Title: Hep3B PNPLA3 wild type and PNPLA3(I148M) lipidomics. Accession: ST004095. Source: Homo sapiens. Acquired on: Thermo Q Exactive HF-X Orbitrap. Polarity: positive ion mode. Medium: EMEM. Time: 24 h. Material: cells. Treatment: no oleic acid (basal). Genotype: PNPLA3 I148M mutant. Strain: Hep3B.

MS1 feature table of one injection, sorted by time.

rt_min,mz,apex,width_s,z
21.07,730.6602,1.2e6,18,-
21.07,747.6625,1.0e6,16,-
21.07,352.2456,8.7e5,18,-
21.07,271.1514,8.7e5,13,-
21.07,391.2837,8.1e5,6,-
21.07,1266.1304,4.9e5,4,-
21.09,1467.2639,3.8e6,4,1
21.09,1441.2482,3.3e6,4,1
21.09,747.6040,2.4e6,4,1
21.09,721.5881,1.4e6,4,-
21.09,313.1431,7.6e5,16,-
21.09,1021.8920,7.3e5,5,-
21.09,682.5878,6.9e5,4,-
21.10,975.7770,4.1e6,4,1
21.10,1010.8737,3.4e6,5,1
21.10,851.7885,3.2e6,5,-
21.10,994.8780,2.9e6,5,1
21.10,419.3153,1.8e6,22,1
21.10,692.6340,1.5e6,4,-
21.10,653.5498,1.2e6,5,-
21.10,384.3254,1.1e6,18,-
21.10,688.6332,6.4e5,4,-
21.12,968.8632,6.6e6,10,1
21.12,986.8746,5.2e6,4,1
21.12,951.7762,4.3e6,4,1
21.12,699.6028,4.0e6,28,-
21.12,684.6114,2.6e6,58,-
21.12,313.3211,2.0e6,257,-
21.12,614.4833,1.9e6,57,-
21.12,1629.4503,1.8e6,4,1
21.12,1867.6623,1.8e6,4,1
21.12,482.4050,1.5e6,39,-
21.12,1893.6723,9.0e5,5,-
21.12,546.2844,7.3e5,15,-
21.13,939.2040,1.8e6,3,-
21.13,922.6008,1.7e6,3,-
21.13,1870.6724,1.4e6,4,-
21.13,669.6250,1.3e6,6,-
21.13,218.2112,8.2e5,9,-
21.13,232.7078,7.4e5,4,-
